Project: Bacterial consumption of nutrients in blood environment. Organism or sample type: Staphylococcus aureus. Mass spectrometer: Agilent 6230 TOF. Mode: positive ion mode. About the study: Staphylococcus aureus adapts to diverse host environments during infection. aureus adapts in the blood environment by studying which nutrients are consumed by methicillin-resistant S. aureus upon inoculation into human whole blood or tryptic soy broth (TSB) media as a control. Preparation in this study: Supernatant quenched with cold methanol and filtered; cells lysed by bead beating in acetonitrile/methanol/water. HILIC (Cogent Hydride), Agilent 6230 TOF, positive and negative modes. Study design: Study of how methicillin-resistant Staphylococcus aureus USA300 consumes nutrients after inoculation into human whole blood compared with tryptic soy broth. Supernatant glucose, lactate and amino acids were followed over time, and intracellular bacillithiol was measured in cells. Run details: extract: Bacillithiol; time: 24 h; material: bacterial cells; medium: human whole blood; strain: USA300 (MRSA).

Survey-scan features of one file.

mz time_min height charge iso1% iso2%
203.145 7.62 2.4e4 - - -
714.748 7.62 8.5e3 - - -
265.179 7.64 9.5e3 - - -
168.104 7.64 8.3e3 - - -
114.034 7.65 2.4e4 - - -
271.186 7.69 3.6e4 - - -
192.915 7.69 1.4e4 - - -
494.816 7.70 1.7e4 - - -
429.311 7.70 9.2e3 - - -
238.090 7.70 9.2e3 - - -
410.855 7.72 2.5e4 - - -
238.093 7.72 8.8e3 - - -
226.108 7.74 2.6e4 1 13 -
646.762 7.75 1.1e4 - - -
108.950 7.77 1.9e4 - - -
202.072 7.79 3.5e4 - - -
189.056 7.79 3.3e4 - - -
201.076 7.80 3.7e4 - - -
123.015 7.82 1.8e4 - - -
497.262 7.82 8.1e3 - - -
344.866 7.82 7.8e3 - - -
184.099 7.85 5.3e4 - - -
342.867 7.85 2.9e4 - - -
284.036 7.85 1.2e4 - - -
430.255 7.87 8.7e3 - - -
184.095 7.89 5.1e4 - - -
429.306 7.89 9.4e3 - - -
202.183 7.90 1.9e4 - - -
265.179 7.92 8.1e3 - - -
164.113 7.95 1.4e4 - - -
197.119 7.95 1.0e4 - - -
553.374 7.97 3.7e4 - - -
144.105 7.97 2.3e4 - - -
447.147 7.97 1.3e4 - - -
405.116 7.97 1.1e4 - - -
422.309 7.97 1.1e4 - - -
517.255 7.97 1.0e4 - - -
140.033 7.99 2.5e4 - - -
176.015 8.00 2.7e4 - - -
269.107 8.00 1.0e4 - - -
